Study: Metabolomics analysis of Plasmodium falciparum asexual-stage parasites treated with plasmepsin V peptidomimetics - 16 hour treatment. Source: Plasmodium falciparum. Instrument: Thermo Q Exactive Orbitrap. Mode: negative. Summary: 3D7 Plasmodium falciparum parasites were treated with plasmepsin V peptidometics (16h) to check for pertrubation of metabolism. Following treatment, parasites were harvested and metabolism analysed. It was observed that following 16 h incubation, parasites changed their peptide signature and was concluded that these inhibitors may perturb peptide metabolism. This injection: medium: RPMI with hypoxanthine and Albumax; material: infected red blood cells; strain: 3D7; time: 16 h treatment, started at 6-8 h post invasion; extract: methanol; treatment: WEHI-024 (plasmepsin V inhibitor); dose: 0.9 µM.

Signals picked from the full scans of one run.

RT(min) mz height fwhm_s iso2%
3.61 535.876 2.4e5 11 -
3.61 670.457 2.3e5 11 -
3.61 411.770 2.0e5 8 -
3.61 352.240 1.8e5 9 -
3.61 87.729 9.4e4 12 -
3.61 95.171 6.8e4 10 -
3.63 707.504 2.9e5 13 -
3.63 1011.766 2.9e5 13 -
3.63 390.746 2.5e5 12 -
3.63 622.489 2.4e5 13 -
3.63 93.063 2.1e5 7 -
3.63 694.459 2.1e5 9 -
3.63 804.483 2.0e5 12 -
3.63 87.394 1.3e5 10 -
3.63 1013.781 1.3e5 13 -
3.63 964.493 1.1e5 7 -
3.64 909.551 2.7e5 9 -
3.64 93.176 2.6e5 10 -
3.64 727.458 2.3e5 6 -
3.64 92.725 2.0e5 11 -
3.64 537.891 2.0e5 13 -
3.64 98.397 1.8e5 10 -
3.64 92.615 1.5e5 9 -
3.66 794.525 2.8e5 5 -
3.66 89.837 2.8e5 6 -
3.66 375.225 2.6e5 6 -
3.66 943.519 1.6e5 10 -
3.66 122.963 1.4e5 8 -
3.66 882.530 1.2e5 5 -
3.66 1000.477 1.2e5 16 -
3.66 93.287 1.0e5 10 -
3.66 681.489 8.9e4 13 -
3.66 98.395 7.4e4 12 -
3.67 380.760 2.8e5 6 -
3.67 944.525 2.2e5 7 -
3.67 100.982 1.4e5 6 -
3.67 95.282 1.0e5 8 -
3.69 918.502 2.9e5 13 -
3.69 359.229 2.7e5 13 -
3.69 703.459 2.7e5 12 -
3.69 939.481 2.3e5 13 -
3.69 87.730 2.0e5 8 -
3.69 781.485 2.0e5 8 -
3.69 122.972 1.2e5 13 -
3.69 391.753 1.2e5 13 -
3.69 347.731 8.8e4 10 -
3.70 941.500 2.7e5 14 -
3.70 415.754 2.7e5 10 -
3.70 881.519 2.4e5 6 -
3.70 879.502 2.2e5 16 -
3.70 872.507 2.1e5 15 -
3.70 568.264 2.0e5 14 -
3.70 87.394 1.8e5 7 -
3.70 669.451 1.4e5 16 -
3.70 1012.771 1.0e5 16 -
3.72 239.060 1.3e5 25 -
3.72 805.484 1.2e5 6 -
3.72 779.449 1.1e5 13 -
3.72 98.508 7.9e4 9 -
3.74 225.149 1.3e5 16 -
3.74 339.327 1.1e5 10 -
3.74 367.359 8.1e4 8 -
3.75 648.469 1.7e5 5 -
3.78 94.981 2.6e5 94 -
3.78 768.359 2.2e5 17 -
3.78 848.515 1.7e5 15 -
3.78 184.960 9.8e4 9 -
3.78 144.981 9.5e4 14 -
3.78 309.280 7.8e4 11 -
3.78 91.176 6.9e4 5 -
3.80 248.080 2.7e5 17 -
3.80 297.280 2.6e5 13 -
3.81 301.218 2.6e5 15 -
3.81 285.222 2.4e5 9 -
3.81 672.629 2.2e5 17 -
3.81 824.727 1.8e5 9 -
3.81 312.299 1.7e5 10 -
3.81 642.584 1.6e5 7 -
3.81 327.234 1.5e5 8 -
3.81 284.251 8.5e4 14 -
3.81 295.264 7.2e4 18 -
3.83 840.548 2.1e5 9 -
3.83 633.602 1.3e5 7 -
3.83 593.571 6.3e4 14 -
3.84 297.244 1.8e5 11 -
3.84 712.295 1.7e5 10 -
3.84 255.205 1.5e5 5 -
3.84 92.728 1.5e5 4 -
3.84 304.237 1.3e5 15 -
3.84 808.583 5.9e4 7 -
3.86 619.588 2.6e5 16 -
3.86 688.495 2.0e5 19 -
3.86 100.989 7.7e4 13 -
3.86 91.288 6.7e4 6 -
3.86 330.252 6.6e4 10 -
3.86 93.619 6.6e4 4 -
3.87 740.327 2.0e5 13 -
3.87 796.391 1.7e5 12 -
3.87 91.177 1.7e5 5 -
3.87 565.540 1.7e5 17 -
3.87 637.506 1.4e5 11 -
3.87 894.588 1.4e5 10 -
3.87 91.064 5.9e4 9 -
3.89 674.647 2.5e5 24 -
3.89 823.495 1.3e5 10 -
3.89 824.422 7.3e4 7 -
3.90 700.535 2.8e5 28 -
3.90 239.129 2.7e5 10 -
3.90 869.577 2.3e5 19 -
3.90 800.506 2.2e5 26 -
3.90 239.202 1.9e5 11 -
3.90 930.569 1.6e5 22 -
3.90 165.041 1.4e5 6 -
3.90 299.259 1.2e5 11 -
3.90 906.562 1.2e5 11 -
3.90 93.620 7.7e4 5 -
3.90 271.228 6.8e4 17 -
3.90 85.173 5.6e4 24 -
3.92 136.999 1.8e5 15 -
3.92 673.635 1.2e5 15 -
3.92 832.579 6.3e4 13 -
3.93 793.551 2.9e5 17 -
3.93 221.155 2.6e5 16 -
3.93 538.517 2.1e5 17 -
3.93 928.552 2.0e5 17 -
3.93 185.971 1.6e5 9 -
3.93 381.203 1.6e5 12 -
3.93 690.508 1.4e5 18 -
3.93 314.900 1.3e5 15 -
3.95 632.598 2.9e5 20 -
3.95 236.105 2.2e5 14 -
3.95 358.154 2.0e5 16 -
3.95 924.522 1.9e5 27 -
3.95 566.551 1.7e5 10 -
3.95 850.524 1.6e5 28 -
3.95 841.548 1.5e5 12 -
3.95 769.559 1.2e5 8 -
3.96 213.186 2.8e5 13 -
3.96 701.531 1.9e5 16 -
3.96 780.588 1.8e5 24 -
3.98 724.528 2.8e5 18 -
3.98 822.493 2.2e5 33 -
3.98 90.953 2.0e5 25 -
3.98 753.562 1.9e5 13 -
3.98 592.568 1.7e5 18 -
3.98 220.147 1.3e5 6 -
3.98 801.510 9.7e4 19 -
3.98 294.886 7.9e4 22 -
3.98 90.950 6.1e4 21 -
3.98 157.051 5.6e4 22 -
3.99 816.542 2.6e5 24 -
3.99 91.177 1.9e5 21 -
3.99 621.603 1.9e5 31 -
3.99 277.145 1.5e5 15 -
3.99 568.267 1.2e5 14 -
3.99 806.562 9.4e4 13 -
3.99 269.212 8.6e4 6 -
3.99 93.619 6.2e4 6 -
4.01 712.494 1.9e5 21 -
4.01 309.171 8.8e4 19 -
4.01 91.288 7.4e4 5 -
4.01 129.056 5.6e4 18 -
4.01 650.639 5.4e4 29 -
4.03 524.300 2.5e5 13 -
4.03 223.111 2.0e5 7 -
4.03 154.087 1.7e5 5 -
4.03 726.544 1.6e5 19 -
4.03 91.065 1.2e5 15 -
4.03 950.539 1.1e5 17 -
4.03 253.144 1.0e5 5 -
4.03 299.202 1.0e5 14 -
4.04 728.562 2.1e5 26 -
4.04 342.140 1.6e5 19 -
4.04 798.491 1.1e5 18 -
4.04 952.556 9.9e4 12 -
4.04 184.143 5.9e4 13 -
4.04 212.075 5.5e4 13 -
4.06 221.082 2.6e5 38 -
4.06 197.155 2.6e5 17 -
4.06 188.922 1.1e5 9 -
4.06 1010.521 1.0e5 30 -
4.06 93.620 5.7e4 12 -
4.06 932.584 5.1e4 16 -
4.07 871.662 2.5e5 27 -
4.07 522.284 1.9e5 13 -
4.07 927.541 1.7e5 16 -
4.07 599.321 1.4e5 16 -
4.07 720.498 1.2e5 15 -
4.07 305.122 1.1e5 12 -
4.07 345.146 9.5e4 11 -
4.07 850.611 9.3e4 15 -
4.07 350.138 8.9e4 7 -
4.07 409.237 8.8e4 6 -
4.07 819.627 6.7e4 41 -
4.07 619.291 5.9e4 8 -
4.07 358.655 5.7e4 10 -
4.07 93.844 5.1e4 19 -
4.09 283.109 1.0e5 11 -
4.09 143.035 9.3e4 21 -
4.09 824.501 5.4e4 19 -
4.09 235.170 5.1e4 12 -
4.10 116.935 1.9e5 50 -
4.10 335.133 1.3e5 11 -
4.10 269.129 1.1e5 7 -
4.10 387.156 1.1e5 8 -
4.10 359.161 8.9e4 12 -
4.12 337.331 2.1e5 28 -
4.12 172.143 1.1e5 7 -
4.12 925.527 1.1e5 10 -
4.12 227.166 9.9e4 20 -
4.13 905.559 2.3e5 33 -
4.13 254.103 1.8e5 7 -
4.13 957.657 1.1e5 4 -
4.13 916.495 1.0e5 10 -
4.13 729.565 9.3e4 8 -
4.13 188.911 8.3e4 27 -
4.13 188.963 5.1e4 13 -
4.13 1008.504 5.1e4 8 -
4.15 268.083 1.8e5 11 -
4.15 371.125 1.4e5 9 -
4.15 872.666 1.3e5 13 -
4.15 954.572 8.8e4 9 -
4.15 860.543 8.7e4 13 -
4.16 791.598 2.3e5 16 -
4.16 209.095 2.0e5 13 -
4.16 169.123 1.8e5 20 -
4.16 616.472 1.2e5 18 -
4.16 206.163 1.1e5 4 -
4.16 193.051 8.0e4 26 -
4.16 184.977 6.0e4 31 -
4.16 233.155 4.7e4 9 -
4.18 295.406 9.3e4 7 -
4.18 660.632 7.8e4 5 -
4.20 785.545 1.0e5 16 -
4.20 716.464 5.4e4 12 -
4.21 845.646 1.3e5 16 -
4.21 736.542 1.1e5 14 -
4.21 863.565 8.8e4 6 -
4.21 672.471 7.6e4 10 -
4.23 789.576 1.2e5 11 -
4.23 929.558 7.1e4 9 -
4.24 528.309 1.2e5 15 -
4.24 526.293 1.2e5 8 -
4.26 327.135 1.7e5 20 -
4.26 235.170 8.9e4 5 -
4.26 207.139 7.4e4 11 -
4.27 188.972 1.0e5 19 -
4.27 143.114 4.7e4 17 -
4.27 314.919 4.7e4 13 -
4.29 524.277 1.9e5 7 -
4.29 238.109 1.4e5 31 -
4.29 790.541 1.4e5 20 -
4.29 112.986 9.3e4 15 -
4.29 930.694 7.5e4 5 -
4.30 173.118 2.0e5 8 -
4.30 826.520 1.1e5 18 -
4.30 675.651 8.6e4 8 -
4.30 424.343 8.4e4 13 -
4.32 327.117 2.0e5 9 -
4.32 341.115 1.3e5 11 -
4.32 584.261 1.1e5 7 -
4.32 330.120 1.1e5 8 -
4.33 606.340 2.3e5 19 -
4.33 666.324 1.3e5 13 -
4.33 669.344 9.4e4 12 -
4.33 726.545 9.2e4 10 -
4.33 359.125 9.1e4 7 -
4.33 1008.504 8.8e4 5 -
4.33 478.199 8.6e4 7 -
4.33 606.243 8.6e4 8 -
4.33 344.133 8.2e4 13 -
4.33 848.669 8.2e4 34 -
4.35 479.298 2.5e5 17 -
4.35 480.309 2.4e5 19 -
4.35 604.325 1.9e5 18 -
4.35 690.323 1.6e5 18 -
4.35 502.291 1.4e5 11 -
4.35 239.140 1.1e5 14 -
4.35 613.393 1.0e5 11 -
4.35 477.282 9.7e4 12 -
4.35 916.494 8.0e4 8 -
4.35 451.303 6.1e4 13 -
4.35 206.960 5.2e4 22 -
4.37 464.315 1.9e5 15 -
4.37 437.266 1.6e5 14 -
4.37 398.328 1.3e5 13 -
4.37 664.308 9.6e4 9 -
4.37 541.335 8.4e4 13 -
4.37 861.551 8.1e4 30 -
4.37 297.125 7.2e4 22 -
4.38 448.307 2.3e5 10 -
4.38 457.234 1.7e5 6 -
4.38 459.250 1.0e5 7 -
4.38 688.307 9.2e4 11 -
4.38 522.259 8.7e4 9 -
4.38 571.342 7.6e4 12 -
4.40 544.310 1.7e5 13 -
4.40 325.185 1.5e5 5 -
4.40 238.596 1.5e5 10 -
4.40 498.261 1.3e5 13 -
4.40 484.328 1.3e5 9 -
4.40 570.380 4.8e4 12 -
4.41 540.331 2.9e5 15 -
4.41 668.340 2.8e5 19 -
4.41 242.176 2.4e5 8 -
4.41 436.284 2.4e5 12 -
4.41 501.281 2.2e5 15 -
4.41 409.235 2.1e5 16 -
4.41 662.291 1.8e5 13 -
4.41 474.261 1.5e5 12 -
4.41 572.343 1.2e5 9 -
4.41 565.542 1.0e5 5 -
4.41 682.594 8.3e4 23 -
4.43 578.309 2.7e5 14 -
4.43 277.018 2.0e5 11 -
4.43 435.252 1.5e5 13 -
4.43 487.344 1.3e5 16 -
4.43 298.114 1.3e5 8 -
4.43 789.549 1.3e5 14 -
4.43 208.098 9.8e4 16 -
4.43 877.697 9.6e4 17 -
4.43 568.364 8.9e4 16 -
4.43 449.311 8.6e4 7 -
4.43 562.277 8.5e4 5 -
4.43 416.761 7.8e4 8 -
4.43 602.310 7.8e4 8 -
4.43 283.109 4.7e4 11 -
4.43 746.273 4.6e4 6 -
4.44 431.218 1.3e5 10 -
4.44 684.273 9.5e4 13 -
4.44 718.764 8.2e4 10 -
4.44 607.344 6.7e4 18 -
4.46 188.906 8.7e4 11 -
4.46 554.348 6.9e4 7 -
4.47 526.317 2.0e5 16 -
4.47 299.104 1.2e5 8 -
4.47 222.077 9.9e4 11 -
4.47 579.312 8.9e4 9 -
4.47 122.977 8.7e4 8 -
4.47 556.371 4.9e4 13 -
4.49 271.167 1.5e5 7 -
4.49 397.076 1.2e5 5 -
4.49 554.310 1.1e5 8 -
4.49 542.309 1.1e5 11 -
4.50 542.346 1.4e5 12 -
4.50 353.112 1.3e5 6 -
4.50 916.495 6.9e4 8 -
4.50 298.094 5.9e4 6 -
4.52 268.606 1.6e5 7 -
4.52 188.972 1.3e5 6 -
4.52 122.985 9.5e4 7 -
4.52 558.244 8.2e4 14 -
4.52 266.067 8.0e4 6 -
4.52 122.953 7.7e4 8 -
4.52 590.816 7.4e4 8 -
4.52 239.076 6.3e4 8 -
4.53 122.000 8.7e4 16 -
4.53 729.564 6.6e4 7 -
4.55 141.092 1.9e5 21 -
4.55 528.331 7.4e4 5 -
4.57 271.108 1.6e5 11 -
4.57 228.160 1.0e5 4 -
4.57 262.606 7.3e4 7 -
4.58 260.591 2.0e5 7 -
4.58 224.057 1.7e5 8 -
4.58 210.041 1.5e5 5 -
4.58 213.113 1.4e5 6 -
4.58 145.087 1.0e5 6 -
4.58 441.864 6.4e4 15 -
4.60 120.046 2.4e5 6 -
4.60 187.007 2.3e5 39 -
4.60 169.098 1.6e5 18 -
4.60 526.220 1.6e5 5 -
4.60 823.495 6.0e4 8 -
4.61 667.423 2.3e5 8 -
4.61 789.544 1.1e5 6 -
4.61 217.043 1.0e5 6 -
4.61 91.177 5.4e4 7 -
4.63 373.141 1.5e5 5 -
4.63 246.593 1.3e5 8 -
4.63 194.082 1.2e5 15 -
4.63 361.140 9.1e4 6 -
4.63 162.056 9.1e4 6 -
4.63 238.577 8.3e4 4 -
4.63 96.970 7.9e4 14 -
4.64 241.145 2.9e5 5 -
4.64 761.482 2.8e5 6 -
4.64 699.483 2.8e5 7 -
4.64 157.087 2.8e5 6 -
4.64 196.062 2.8e5 7 -
4.64 193.051 2.4e5 5 -
4.64 407.146 2.0e5 4 -
4.64 173.118 2.0e5 6 -
4.64 154.087 1.9e5 4 -
4.64 201.113 1.8e5 8 -
4.64 129.056 1.6e5 6 -
4.64 127.077 1.5e5 7 -
4.64 183.103 1.4e5 4 -
4.64 254.590 1.4e5 5 -
4.64 189.113 1.4e5 4 -
